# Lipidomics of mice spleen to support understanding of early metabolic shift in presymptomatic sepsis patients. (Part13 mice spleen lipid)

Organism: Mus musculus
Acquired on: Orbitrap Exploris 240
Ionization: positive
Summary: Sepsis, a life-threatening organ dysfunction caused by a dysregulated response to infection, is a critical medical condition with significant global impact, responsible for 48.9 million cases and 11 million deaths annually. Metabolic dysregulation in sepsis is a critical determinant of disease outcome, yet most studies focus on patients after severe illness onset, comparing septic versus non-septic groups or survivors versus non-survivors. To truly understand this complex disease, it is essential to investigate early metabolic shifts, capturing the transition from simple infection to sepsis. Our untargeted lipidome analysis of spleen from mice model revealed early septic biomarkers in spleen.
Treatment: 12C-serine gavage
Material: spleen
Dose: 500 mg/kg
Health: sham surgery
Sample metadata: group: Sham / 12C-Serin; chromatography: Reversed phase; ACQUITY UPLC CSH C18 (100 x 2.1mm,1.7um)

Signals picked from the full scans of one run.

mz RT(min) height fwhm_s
786.529 6.62 3.5e5 7
569.541 6.62 2.7e5 5
730.538 6.63 1.9e6 8
912.197 6.63 1.1e6 7
915.196 6.63 4.3e5 23
769.554 6.63 3.3e5 8
776.518 6.63 3.2e5 5
741.560 6.63 3.2e5 11
969.260 6.63 2.3e5 5
956.238 6.63 1.8e5 4
706.538 6.64 9.1e5 5
842.591 6.64 6.9e5 7
747.517 6.64 2.1e5 6
942.228 6.64 2.1e5 8
718.579 6.64 1.9e5 4
786.602 6.64 1.9e5 5
439.997 6.64 1.9e5 8
736.585 6.65 2.2e5 4
755.556 6.65 2.1e5 7
718.537 6.66 6.8e5 8
659.491 6.66 4.2e5 7
502.293 6.66 3.7e5 5
214.918 6.66 3.4e5 10
858.601 6.67 1.2e6 7
824.543 6.67 4.9e5 5
746.513 6.67 4.6e5 8
770.530 6.67 3.0e5 7
627.534 6.67 2.5e5 8
844.597 6.67 1.8e5 4
371.264 6.68 1.9e6 4
716.559 6.68 1.4e6 8
331.248 6.68 4.4e5 7
887.564 6.68 3.6e5 7
752.520 6.68 3.1e5 6
690.544 6.68 2.6e5 8
660.492 6.68 2.3e5 8
391.778 6.68 2.3e5 7
904.591 6.69 1.8e6 7
784.577 6.69 1.1e6 8
780.554 6.69 8.7e5 8
696.497 6.69 6.4e5 7
714.506 6.69 5.0e5 10
730.030 6.69 4.6e5 5
798.566 6.69 3.5e5 7
909.547 6.69 2.3e5 6
988.216 6.69 1.8e5 6
987.216 6.69 1.7e5 8
722.548 6.70 1.9e6 4
203.086 6.70 6.5e5 9
731.035 6.70 4.8e5 5
1000.269 6.70 3.2e5 8
837.548 6.70 1.9e5 13
452.395 6.70 1.8e5 53
1067.338 6.71 2.2e5 3
804.554 6.71 2.1e5 13
1406.144 6.72 1.1e6 4
704.514 6.72 4.9e5 5
236.168 6.72 4.0e5 8
697.500 6.72 2.9e5 6
628.195 6.72 2.0e5 39
227.449 6.72 1.9e5 7
496.421 6.72 1.9e5 35
386.378 6.72 1.8e5 8
651.534 6.72 1.8e5 5
823.523 6.72 1.8e5 8
802.492 6.73 3.5e5 7
911.565 6.73 2.4e5 3
512.415 6.73 2.4e5 25
565.354 6.73 2.1e5 8
870.480 6.73 2.0e5 8
928.591 6.75 1.4e6 5
741.528 6.75 1.3e6 7
787.527 6.75 7.6e5 8
371.241 6.75 5.1e5 12
841.527 6.75 4.6e5 5
855.514 6.75 3.8e5 6
685.567 6.75 3.5e5 3
793.544 6.75 2.7e5 6
774.546 6.75 2.7e5 6
806.256 6.75 2.3e5 3
791.581 6.75 2.0e5 12
836.199 6.77 1.0e6 7
520.224 6.77 2.2e5 7
801.162 6.77 2.1e5 3
844.526 6.78 7.6e5 7
892.260 6.78 2.6e5 7
791.841 6.78 1.8e5 13
528.411 6.78 1.7e5 39
740.522 6.79 1.2e6 10
640.231 6.79 7.8e5 6
864.229 6.79 4.1e5 7
778.232 6.81 3.2e5 20
770.570 6.82 8.6e5 10
790.576 6.82 3.4e5 10
890.525 6.82 3.0e5 7
864.624 6.82 1.8e5 8
896.539 6.82 1.7e5 7
940.228 6.84 5.4e5 12
968.259 6.84 4.3e5 14
914.196 6.86 7.8e5 22
771.575 6.86 3.5e5 10
910.218 6.86 3.1e5 18
954.244 6.86 2.8e5 7
772.528 6.87 1.5e6 7
970.259 6.87 3.9e5 11
729.524 6.87 3.5e5 9
943.229 6.88 2.3e5 17
969.261 6.89 3.6e5 14
736.542 6.89 2.3e5 3
728.520 6.90 8.8e5 9
760.200 6.95 3.5e5 7
812.544 6.98 3.9e5 8
680.480 6.98 2.9e5 7
986.216 7.01 3.3e5 14
760.628 7.01 2.5e5 8
1043.278 7.01 1.9e5 12
1042.279 7.01 1.8e5 10
854.570 7.02 4.0e5 10
737.641 7.02 2.7e5 9
790.538 7.02 2.5e5 9
746.512 7.03 1.9e5 7
896.474 7.04 3.0e5 9
858.526 7.05 9.3e5 9
874.492 7.05 5.9e5 8
880.508 7.05 2.5e5 8
736.512 7.06 2.3e5 8
686.219 7.07 8.5e5 9
814.572 7.07 1.7e5 9
729.590 7.09 8.5e5 7
526.483 7.14 1.7e5 8
816.506 7.15 3.5e5 9
736.567 7.15 2.4e5 11
884.494 7.15 2.0e5 7
798.918 7.15 1.7e5 7
765.192 7.16 3.3e5 7
771.272 7.16 2.8e5 6
789.309 7.16 2.4e5 5
609.326 7.16 2.3e5 7
258.098 7.16 1.7e5 60
774.291 7.17 1.8e6 7
667.176 7.17 1.1e6 7
785.286 7.17 4.6e5 5
429.089 7.17 2.7e5 6
282.905 7.17 2.7e5 28
445.120 7.17 2.3e5 11
385.754 7.17 2.3e5 8
733.643 7.17 2.2e5 9
299.062 7.17 2.2e5 7
892.540 7.17 2.2e5 19
848.516 7.17 1.9e5 38
800.322 7.19 1.1e6 7
786.312 7.19 8.7e5 7
359.029 7.19 2.5e5 6
604.371 7.19 1.8e5 7
749.215 7.19 1.7e5 7
766.574 7.20 7.2e5 13
791.248 7.20 6.0e5 5
355.070 7.20 2.9e5 7
838.199 7.20 2.8e5 7
228.105 7.20 2.0e5 62
767.188 7.20 1.9e5 5
818.266 7.20 1.9e5 4
816.265 7.20 1.9e5 5
817.509 7.20 1.7e5 7
790.248 7.21 6.3e5 8
837.199 7.21 3.1e5 7
427.252 7.21 3.0e5 7
864.232 7.21 2.2e5 5
625.299 7.21 2.1e5 6
753.540 7.21 1.8e5 5
760.200 7.22 1.2e6 7
968.263 7.22 2.0e5 3
912.201 7.23 1.7e5 8
931.529 7.24 3.5e5 5
236.168 7.24 3.1e5 7
350.254 7.24 2.3e5 6
932.620 7.25 6.8e5 7
738.507 7.25 6.6e5 7
993.498 7.25 4.6e5 3
454.462 7.25 4.3e5 5
819.610 7.25 2.2e5 9
925.514 7.26 1.4e6 7
752.538 7.26 3.0e5 7
854.043 7.27 4.5e5 4
771.514 7.27 4.4e5 3
884.613 7.27 3.3e5 8
742.577 7.28 1.1e6 7
840.623 7.28 6.2e5 10
818.604 7.28 4.7e5 9
203.086 7.29 1.6e6 8
1193.327 7.29 8.1e5 6
841.623 7.29 5.5e5 12
793.558 7.31 1.1e6 7
930.608 7.31 1.0e6 8
835.536 7.31 7.6e5 5
934.513 7.31 5.4e5 10
283.175 7.31 2.6e5 19
866.525 7.32 1.3e6 9
802.548 7.32 7.0e5 7
740.523 7.32 4.6e5 5
